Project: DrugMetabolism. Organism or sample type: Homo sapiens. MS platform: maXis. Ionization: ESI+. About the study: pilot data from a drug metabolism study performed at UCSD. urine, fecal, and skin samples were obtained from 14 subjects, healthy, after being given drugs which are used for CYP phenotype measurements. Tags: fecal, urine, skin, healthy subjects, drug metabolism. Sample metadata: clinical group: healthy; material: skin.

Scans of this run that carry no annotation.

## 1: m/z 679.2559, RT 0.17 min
365.1360 : 100
366.1327 : 41
337.1038 : 39
338.1127 : 11
368.1572 : 5
470.3351 : 5
570.3841 : 4
575.5370 : 4
367.1388 : 4
399.0948 : 4
591.0791 : 4
597.5482 : 4
390.6606 : 4
565.9376 : 4
387.2394 : 3
329.0160 : 3
390.0305 : 3
585.1020 : 3

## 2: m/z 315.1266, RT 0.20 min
149.0553 : 100
105.0281 : 14
200.9734 : 11
150.0566 : 11
263.9533 : 9
198.9194 : 9
218.9881 : 8
231.9261 : 8
265.0273 : 7
247.0146 : 6
234.9613 : 6
155.8900 : 6
232.9254 : 6
249.9319 : 6
241.2767 : 6
221.9486 : 5
233.9505 : 5
235.9645 : 5
267.9330 : 5
156.9679 : 5
214.9194 : 5
222.9524 : 5
209.9201 : 5
268.9994 : 5
281.9029 : 5
285.9339 : 4
213.9167 : 4
193.9115 : 4
293.0014 : 4
249.9057 : 4
251.8844 : 4
297.9310 : 4
189.9119 : 4
195.9408 : 4
271.8987 : 4
186.9172 : 4

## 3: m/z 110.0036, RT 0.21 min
100.0183 : 100
86.9859 : 95
82.0080 : 71
110.0030 : 67
104.9978 : 56
98.0069 : 17
83.0077 : 10
96.9859 : 10
87.9875 : 10
106.0007 : 6
81.9799 : 4
98.9738 : 3
99.9450 : 3
107.0000 : 3

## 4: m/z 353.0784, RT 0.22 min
203.0482 : 100
353.0751 : 69
173.0361 : 28
183.0498 : 25
264.0719 : 25
219.0163 : 23
273.0831 : 21
272.0667 : 17
245.0524 : 15
227.0348 : 15
153.0339 : 14
188.9502 : 14
85.0210 : 13
127.0344 : 13
237.0597 : 13
175.0672 : 12
351.1406 : 12
269.9977 : 12
158.9932 : 11
219.0601 : 11
275.0635 : 11
234.9438 : 11
344.0802 : 11
239.9692 : 10
257.0123 : 10
263.0681 : 10
174.0252 : 10
215.0442 : 10
285.9646 : 10
182.9204 : 9
188.0350 : 9
246.0649 : 9
258.9370 : 9
274.0172 : 9
278.9812 : 9
256.9399 : 9

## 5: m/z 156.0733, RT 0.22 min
156.0727 : 100
110.0669 : 59
128.0157 : 21
110.0020 : 15
146.0262 : 9
132.9944 : 5
95.0535 : 4
149.0186 : 3
151.0367 : 3
112.0477 : 3
114.9812 : 3
129.0170 : 3
122.0178 : 3
133.0306 : 2
142.0305 : 2
106.9882 : 2

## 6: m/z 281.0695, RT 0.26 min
192.0524 : 100
183.0487 : 73
281.0685 : 43
272.0658 : 24
200.0418 : 20
191.0361 : 19
147.0351 : 17
193.0544 : 16
262.1246 : 16
201.0568 : 16
209.0457 : 12
185.9693 : 11
85.0232 : 11
237.0516 : 10
185.0285 : 9
251.0607 : 9
175.0430 : 8
169.0233 : 8
203.0327 : 8
174.0426 : 8
219.0021 : 8
138.0269 : 7
150.0705 : 7
145.0420 : 7
161.0246 : 7
171.0379 : 7
215.9822 : 6
146.0201 : 6
155.0143 : 6
146.0459 : 6
204.0363 : 6
173.0256 : 5
186.0734 : 5
217.0628 : 5
153.0387 : 5
159.9544 : 5

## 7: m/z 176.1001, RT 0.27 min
159.0724 : 100
176.0988 : 24
113.0660 : 11
116.0650 : 6
130.0926 : 5
164.0284 : 4
160.0741 : 4
112.0681 : 3
158.0881 : 3
115.0801 : 3

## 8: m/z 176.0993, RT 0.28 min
159.0732 : 100
176.0980 : 35
113.0668 : 12
160.0774 : 7
116.0662 : 5
158.0923 : 4

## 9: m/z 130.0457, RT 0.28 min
130.0456 : 100
84.0376 : 70
112.0808 : 11
97.0068 : 6
84.0748 : 5
85.0434 : 4
88.9678 : 4
113.0845 : 4
128.0181 : 4
121.0298 : 4

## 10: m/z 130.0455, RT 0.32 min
130.0459 : 100
84.0378 : 62
112.0835 : 11
128.0268 : 5
111.0369 : 5
112.0659 : 4
92.0119 : 3
91.0166 : 2
111.0882 : 2
113.0167 : 2
84.0757 : 2

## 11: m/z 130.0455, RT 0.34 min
130.0458 : 100
84.0383 : 39
112.0800 : 2

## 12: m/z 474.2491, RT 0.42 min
132.0987 : 100
163.0716 : 20
86.0906 : 15
338.1136 : 9
148.0551 : 9
365.1269 : 7
337.0981 : 6
343.1441 : 6
207.0496 : 5
281.1318 : 5
105.0296 : 5
261.2717 : 5
344.2033 : 5
296.9513 : 5
318.0169 : 5
262.1064 : 5
341.0221 : 5
249.0441 : 4
448.9287 : 4
226.0820 : 4
267.1565 : 4
149.0725 : 4
263.0555 : 4
334.1230 : 4
359.0809 : 4
114.0826 : 3
130.0555 : 3
195.0828 : 3
325.1231 : 3
330.9770 : 3
355.0041 : 3
360.0421 : 3

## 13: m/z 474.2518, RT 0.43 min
132.0985 : 100
337.1049 : 34
86.0914 : 29
179.0630 : 13
163.0608 : 11
338.1140 : 11
262.1202 : 10
266.0542 : 10
456.1684 : 10
149.0761 : 9
207.1178 : 9
237.2135 : 9
280.0950 : 9
352.0458 : 9
133.1025 : 9
113.0636 : 8
163.0889 : 8
287.0374 : 8
332.6578 : 8
86.0557 : 8
317.0611 : 8
255.0552 : 8
281.0255 : 8
292.0772 : 8
337.0591 : 8
145.0430 : 7
242.9589 : 7
375.0876 : 7
388.0580 : 7
419.2629 : 7
166.9681 : 6
309.0456 : 6
269.0947 : 6
359.0009 : 6
433.8547 : 6
236.1223 : 6

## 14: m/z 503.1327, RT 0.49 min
503.1401 : 100
341.0791 : 18
187.0648 : 15
189.0672 : 13
240.0184 : 13
299.1466 : 11
337.1129 : 11
261.1055 : 10
291.0813 : 10
268.1037 : 10
171.0212 : 10
270.9891 : 10
280.0572 : 10
311.0758 : 9
163.0639 : 9
380.0994 : 9
409.0341 : 9
246.9700 : 8
387.0481 : 8
416.1086 : 8
256.0264 : 8
327.0709 : 8
247.0609 : 8
257.9952 : 8
316.0791 : 8
363.0273 : 8
174.0119 : 7
456.1068 : 7
257.0969 : 7
336.8857 : 7
455.8073 : 7
340.0812 : 7
228.9806 : 6
304.0141 : 6
369.0935 : 6
274.0932 : 6

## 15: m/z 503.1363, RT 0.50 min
503.1388 : 100
177.0177 : 17
341.0874 : 12
369.0836 : 10
189.0752 : 9
271.0460 : 9
297.0943 : 9
178.0290 : 8
338.0953 : 8
386.1005 : 8
170.1143 : 7
375.0662 : 7
380.0597 : 7
231.0416 : 7
331.0567 : 7
425.1565 : 7
172.9987 : 6
283.0282 : 6
341.0168 : 6
342.1194 : 6
150.0581 : 6
159.0584 : 6
185.0373 : 6
386.0597 : 6
387.0197 : 6
170.9923 : 6
326.9268 : 6
362.0105 : 6
385.0304 : 6
270.9997 : 6
282.1039 : 6
284.8654 : 6
337.0883 : 6
342.0775 : 6
372.0530 : 6
387.0939 : 6

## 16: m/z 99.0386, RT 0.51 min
99.0386 : 100
81.0279 : 8
86.9968 : 5
96.0011 : 4

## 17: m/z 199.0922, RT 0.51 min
199.0930 : 100
126.0479 : 14
173.0085 : 13
139.0322 : 9
127.0355 : 8
137.0231 : 8
144.0218 : 8
142.0963 : 7
191.0251 : 7
105.0284 : 6
121.0949 : 6
152.9477 : 6
193.0330 : 6
137.0581 : 6
157.0273 : 6
160.9892 : 5
144.0995 : 5
182.0414 : 5
182.9549 : 5
136.9483 : 4
175.9666 : 4
159.0163 : 4
170.0133 : 4
106.9866 : 4

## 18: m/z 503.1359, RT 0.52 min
503.1415 : 100
341.0919 : 18
271.0424 : 10
325.0898 : 10
442.9649 : 8
389.1847 : 8
387.1097 : 7
189.0676 : 7
373.0573 : 7
194.9698 : 7
173.0094 : 6
311.1431 : 6
331.0978 : 6
371.0739 : 6
273.1107 : 6
313.0331 : 6
393.9831 : 6
245.0399 : 6
289.0999 : 6
380.0504 : 6
165.0612 : 5
189.0237 : 5
298.0800 : 5
187.0515 : 5
329.0670 : 5
419.0869 : 5
154.9991 : 5
203.0368 : 5
258.9838 : 5
355.0003 : 5
359.0943 : 5
338.0746 : 5
456.0876 : 5
123.0428 : 4
295.1131 : 4
301.0863 : 4

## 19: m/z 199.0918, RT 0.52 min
199.0916 : 100
153.0893 : 8
173.0081 : 8
115.0328 : 6
176.0076 : 6
157.0444 : 6
183.0838 : 6
197.0459 : 6
181.0867 : 6
126.0483 : 5
170.1097 : 5
174.9621 : 5
141.0142 : 5
186.0446 : 5
191.0167 : 5
152.0383 : 4
183.0422 : 4
139.0325 : 4
152.0623 : 4
99.0311 : 4
129.0184 : 3
141.0533 : 3
182.0744 : 3

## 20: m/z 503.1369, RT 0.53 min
503.1370 : 100
341.0858 : 40
501.1108 : 12
287.0498 : 12
265.1191 : 10
309.0637 : 8
183.0628 : 8
187.9449 : 7
230.1052 : 7
267.0588 : 7
340.0792 : 7
285.0301 : 7
385.1819 : 7
378.9649 : 7
325.0744 : 7
373.0731 : 7
261.1169 : 6
289.0601 : 6
342.9349 : 6
190.0739 : 6
319.1243 : 6
185.0387 : 6
339.0613 : 6
369.0865 : 6
386.4193 : 6
106.0469 : 5
299.0267 : 5
385.0577 : 5
403.0728 : 5
144.0965 : 5
247.0512 : 5
256.0474 : 5
260.0268 : 5
268.0766 : 5
321.0651 : 5
211.0492 : 5

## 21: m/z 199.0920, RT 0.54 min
199.0922 : 100
139.0342 : 10
173.0095 : 9
188.9783 : 9
151.0325 : 9
171.0569 : 7
85.0226 : 7
126.0479 : 6
169.0612 : 6
194.9374 : 6
127.9497 : 5
101.0139 : 5
138.0599 : 5
181.0833 : 5
197.0164 : 5
154.9949 : 5
135.0452 : 5
197.0873 : 5
105.0263 : 4
113.0204 : 4
157.9568 : 4
181.0483 : 4

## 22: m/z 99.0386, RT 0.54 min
99.0387 : 100
83.0789 : 5
81.0273 : 5

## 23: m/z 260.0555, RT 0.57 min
260.0526 : 100
154.9960 : 65
173.0078 : 62
157.0130 : 48
233.0131 : 48
144.0213 : 44
170.9910 : 41
227.0211 : 41
230.0792 : 39
143.0666 : 38
163.0559 : 38
141.0858 : 36
157.0860 : 36
179.0565 : 36
237.0136 : 36
201.1280 : 33
202.0959 : 32
161.0917 : 30
172.0932 : 30
188.0634 : 30
212.0473 : 30
163.0255 : 29
227.1676 : 27
96.0304 : 26
189.0550 : 26
199.0711 : 24
243.0107 : 24

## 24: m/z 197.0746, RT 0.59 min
197.0752 : 100
151.0368 : 23
152.0271 : 13
133.0319 : 11
176.0452 : 9
192.9961 : 9
122.0921 : 9
150.1055 : 9
137.0623 : 9
172.9720 : 8
178.0886 : 8
120.0392 : 8
146.9854 : 6
175.0215 : 6
191.0121 : 6
167.0621 : 6
178.9963 : 5
116.0472 : 5
139.0661 : 5

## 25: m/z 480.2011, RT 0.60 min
166.0837 : 100
337.1013 : 28
120.0779 : 18
121.0811 : 9
291.0668 : 6
163.0673 : 5
283.0741 : 5
167.0854 : 5
355.0630 : 4
317.1221 : 4
309.0219 : 4
423.9472 : 4
381.0455 : 4
166.0614 : 4
115.0338 : 3
273.0793 : 3
211.0513 : 3
265.0719 : 3
268.0739 : 3
296.9478 : 3
337.0235 : 3
445.2524 : 3

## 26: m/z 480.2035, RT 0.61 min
166.0809 : 100
120.0763 : 27
167.0845 : 22
337.1063 : 18
149.0562 : 15
338.1039 : 10
145.0466 : 7
381.0486 : 7
335.0047 : 7
123.0738 : 6
336.0874 : 6
121.0789 : 6
261.0136 : 6
339.1180 : 6
164.9214 : 5
209.0825 : 5
256.0750 : 5
218.0755 : 5
378.0752 : 5
288.1415 : 5
314.0204 : 5
355.0327 : 5
270.9885 : 4
139.0362 : 4
310.9919 : 4
319.9178 : 4
192.9736 : 4
399.9122 : 4
183.0282 : 4
253.1042 : 4
362.0915 : 4
283.0654 : 3
431.0778 : 3

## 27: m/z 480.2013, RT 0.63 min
166.0833 : 100
167.0859 : 16
120.0785 : 13
337.1101 : 13
121.0839 : 7
211.0474 : 6
311.0375 : 6
281.0743 : 5
195.0285 : 4
475.8410 : 4
136.0560 : 4
263.0657 : 4
293.1186 : 3
396.1812 : 3
131.0453 : 3
182.0807 : 3
191.0253 : 3
383.0059 : 3
267.1105 : 3
340.0593 : 3
446.2252 : 3
375.0886 : 3

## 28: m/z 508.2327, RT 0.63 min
337.1011 : 100
166.0819 : 32
120.0758 : 20
365.1406 : 17
227.0391 : 13
338.1059 : 13
160.0819 : 11
329.0479 : 11
166.1149 : 10
358.9248 : 9
148.0703 : 9
316.9630 : 9
324.1322 : 9
506.2231 : 9
262.8897 : 8
364.1797 : 8
394.1068 : 8
506.1678 : 8
163.0731 : 7
330.0655 : 7
318.9930 : 7
199.0837 : 7
264.0736 : 7
121.0770 : 7
192.0888 : 6
215.1268 : 6
247.0089 : 6
214.0524 : 6
273.0811 : 5
323.1433 : 5
371.1087 : 5
403.0108 : 5
414.1301 : 5
495.1324 : 5
225.0857 : 5
261.1100 : 5

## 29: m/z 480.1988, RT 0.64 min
166.0826 : 100
337.1021 : 17
120.0751 : 14
167.0859 : 6
235.1063 : 3
233.0829 : 3

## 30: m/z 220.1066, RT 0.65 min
176.1137 : 100
220.1062 : 27
177.1155 : 10
124.0889 : 7
171.0252 : 7
156.9959 : 6
158.1157 : 6
178.9964 : 5
213.9672 : 5
136.9247 : 5
190.9536 : 5
173.1263 : 4
176.9380 : 4
132.0752 : 4
159.0990 : 4
174.0481 : 4

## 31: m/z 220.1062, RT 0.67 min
176.1167 : 100
220.1063 : 49
95.0545 : 26
105.0251 : 19
83.0527 : 9
86.0900 : 9
190.9524 : 9
195.0464 : 9
82.0575 : 8
139.0719 : 8
174.0290 : 8
85.0227 : 7
177.1171 : 7
204.0495 : 7
185.0768 : 6
159.0922 : 6
115.0031 : 5
156.0655 : 5
136.0580 : 5
172.9624 : 5
167.0564 : 5
174.0472 : 5
132.1056 : 4

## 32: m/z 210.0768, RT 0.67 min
149.0555 : 100
105.0300 : 16
210.0742 : 12
133.0928 : 8
155.0239 : 7
166.0202 : 6
191.0532 : 6
83.0096 : 5
161.0368 : 5
169.1087 : 5
186.9922 : 5
150.0632 : 4

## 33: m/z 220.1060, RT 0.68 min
176.1155 : 100
220.1059 : 26
95.0553 : 10
82.0574 : 6
141.0486 : 6
195.9496 : 6
164.0586 : 5
185.0760 : 5
94.0516 : 5
167.0656 : 5
105.0253 : 4
201.0346 : 4
186.0845 : 4
203.0806 : 4
207.0567 : 4
136.9266 : 3
148.0970 : 3
172.9384 : 3
203.0534 : 3

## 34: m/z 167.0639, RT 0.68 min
120.0758 : 100
121.0789 : 15
167.0636 : 10
107.0433 : 6
103.0499 : 6
149.0602 : 5
84.9534 : 5

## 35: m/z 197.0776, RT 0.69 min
197.0748 : 100
109.0611 : 12
143.0372 : 11
98.9819 : 9
165.0578 : 9
132.0419 : 9
151.0314 : 9
145.0111 : 8
116.9716 : 7
154.9580 : 7
190.9667 : 6

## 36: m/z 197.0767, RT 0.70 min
197.0765 : 100
178.9790 : 7
155.1064 : 6
167.0374 : 6
172.9704 : 5
186.0438 : 5
154.0465 : 5
190.9425 : 5
105.0306 : 5
126.9621 : 4
149.0195 : 4
168.1004 : 4
172.9377 : 4
157.0477 : 4
150.9459 : 4

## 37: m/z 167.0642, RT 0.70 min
120.0765 : 100
131.0459 : 13
149.0534 : 12
84.9537 : 5
135.0287 : 5
103.0499 : 5
161.0132 : 5
118.0236 : 4
150.0607 : 4
162.0044 : 4
114.0117 : 4
102.9595 : 3
74.9464 : 3
121.0837 : 3

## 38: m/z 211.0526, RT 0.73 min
149.0567 : 100
211.0552 : 26
105.0286 : 16
150.0561 : 13
207.0150 : 7
161.0645 : 6
172.0602 : 5
183.0612 : 5
99.0408 : 5
139.0331 : 4
153.0889 : 4
176.1210 : 4
143.9902 : 4
188.0095 : 4
186.9658 : 4
193.9436 : 3
197.0117 : 3

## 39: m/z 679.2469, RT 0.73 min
365.1353 : 100
337.1036 : 70
366.1388 : 29
338.1089 : 24
367.1403 : 6
388.1644 : 5
542.0245 : 5
175.0958 : 4
447.0399 : 4
479.9203 : 4
391.8721 : 4
285.0573 : 4
453.9632 : 3
265.0831 : 3
268.9616 : 3
401.0068 : 3
366.1828 : 3
474.0985 : 3

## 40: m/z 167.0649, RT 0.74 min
167.0651 : 100
120.0779 : 12
143.9930 : 11
102.9658 : 10
84.9527 : 10
143.9301 : 8
109.0647 : 7
97.0159 : 6
120.9791 : 5
138.9845 : 5
123.0358 : 4
135.0378 : 3
125.9824 : 3
